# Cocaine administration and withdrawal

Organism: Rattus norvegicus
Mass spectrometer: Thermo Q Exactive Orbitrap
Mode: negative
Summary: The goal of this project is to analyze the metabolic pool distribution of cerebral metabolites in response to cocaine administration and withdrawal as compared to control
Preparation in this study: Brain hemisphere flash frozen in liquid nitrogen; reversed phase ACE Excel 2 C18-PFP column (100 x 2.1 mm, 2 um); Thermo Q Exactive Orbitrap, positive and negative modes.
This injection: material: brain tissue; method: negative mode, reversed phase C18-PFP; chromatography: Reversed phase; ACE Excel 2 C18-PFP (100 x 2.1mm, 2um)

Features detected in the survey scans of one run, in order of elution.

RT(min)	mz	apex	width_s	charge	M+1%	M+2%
5.40	345.3	2.2e5	4	-	-	-
5.40	291.3	1.9e5	2	-	-	-
5.40	632.7	1.2e5	2	-	-	-
5.40	571.5	7.3e4	2	-	-	-
5.40	819.0	6.8e4	2	-	-	-
5.40	329.3	2.6e7	1	1	25	5
5.40	267.3	9.2e6	2	1	20	2
5.40	608.8	5.9e5	1	1	55	-
5.40	609.4	1.1e5	3	-	-	-
5.40	534.4	7.0e4	2	-	-	-
5.40	413.3	5.6e4	3	-	-	-
5.40	599.1	4.7e4	1	-	-	-
5.41	658.2	4.7e5	1	-	-	-
5.41	660.9	1.8e5	1	-	-	-
5.41	841.5	1.4e5	3	-	-	-
5.41	483.4	6.5e4	1	-	-	-
5.41	877.8	5.8e4	3	-	-	-
5.42	585.9	1.4e5	2	-	-	-
5.42	221.2	1.3e5	1	1	17	-
5.42	660.2	1.1e5	4	-	-	-
5.42	636.2	5.5e4	4	-	-	-
5.42	522.3	9.7e5	2	1	42	6
5.43	255.3	9.9e7	2	1	19	2
5.43	510.9	2.6e7	2	1	22	6
5.43	305.2	1.6e7	2	1	20	2
5.43	510.2	4.8e6	2	-	-	-
5.43	560.9	3.7e6	2	-	-	-
5.43	509.4	1.4e6	2	-	-	-
5.43	597.4	6.5e5	2	1	10	-
5.43	587.7	1.9e5	4	1	23	-
5.43	634.7	1.7e5	2	-	-	-
5.43	285.4	9.8e4	3	-	-	-
5.43	926.9	7.5e4	2	-	-	-
5.43	637.0	7.4e4	2	-	-	-
5.43	712.5	4.8e4	4	-	-	-
5.43	846.8	4.6e4	2	-	-	-
5.44	300.9	3.5e5	4	1	32	-
5.44	367.6	8.4e4	2	-	-	-
5.44	925.4	5.5e4	5	-	-	-
5.44	353.1	4.4e4	2	-	-	-
5.44	293.3	3.2e5	3	-	-	-
5.44	351.4	1.1e5	2	-	-	-
5.45	536.9	2.8e6	2	1	28	-
5.45	473.4	2.0e6	2	1	34	-
5.45	855.6	3.3e5	5	-	-	-
5.45	858.3	6.4e4	2	-	-	-
5.46	561.8	2.6e6	3	-	-	-
5.46	586.8	2.7e5	4	-	-	-
5.46	393.5	1.5e5	3	-	-	-
5.46	726.9	8.9e4	3	-	-	-
5.46	317.2	8.8e4	4	-	-	-
5.46	447.4	5.3e4	2	-	-	-
5.46	648.8	5.2e4	2	-	-	-
5.46	101.1	4.4e4	2	-	-	-
5.46	281.3	1.2e8	2	1	21	2
5.46	562.9	4.0e7	2	1	26	5
5.46	498.3	6.0e5	2	1	19	-
5.46	614.1	3.4e5	2	1	17	-
5.46	923.2	2.3e5	2	1	5	-
5.46	450.2	1.8e5	2	-	-	-
5.46	627.1	1.6e5	2	1	32	-
5.46	634.3	1.2e5	2	-	-	-
5.46	816.3	7.3e4	2	-	-	-
5.46	321.3	5.1e4	2	-	-	-
5.46	377.1	4.5e4	2	-	-	-
5.47	562.1	6.3e6	3	-	-	-
5.47	327.0	2.3e5	3	1	27	-
5.47	379.1	1.1e5	1	-	-	-
5.47	871.5	9.1e4	2	-	-	-
5.48	640.4	5.4e5	1	1	31	-
5.48	613.0	3.8e5	3	-	-	-
5.48	365.1	1.0e5	2	-	-	-
5.48	727.3	5.1e4	1	-	-	-
5.48	551.0	1.0e6	1	-	-	-
5.48	550.4	2.3e5	3	-	-	-
5.48	841.3	9.5e4	3	-	-	-
5.48	685.8	8.0e4	3	-	-	-
5.48	663.0	5.5e4	4	-	-	-
5.48	667.3	5.0e4	2	-	-	-
5.48	299.3	4.9e4	3	-	-	-
5.49	331.3	6.4e6	2	1	26	4
5.49	600.9	7.8e4	2	-	-	-
5.49	663.9	7.3e4	2	-	-	-
5.49	662.3	5.8e4	3	-	-	-
5.50	842.1	5.3e5	4	1	46	-
5.50	302.5	8.5e4	2	-	-	-
5.50	248.2	2.0e5	2	1	24	-
5.50	857.1	1.8e5	4	-	-	-
5.51	319.3	2.2e5	2	1	18	-
5.52	269.3	1.1e7	3	1	17	2
5.52	205.2	9.1e5	2	1	15	1
5.52	450.3	5.4e5	2	1	30	5
5.52	538.4	7.1e4	4	-	-	-
5.52	540.1	5.5e4	2	1	35	9
5.52	307.3	2.0e6	2	1	22	3
5.52	477.4	4.5e4	2	-	-	-
5.52	339.3	4.4e4	2	-	-	-
5.53	831.5	3.4e5	4	-	-	-
5.53	901.7	9.1e4	7	1	47	-
5.54	357.3	1.8e5	2	1	30	16
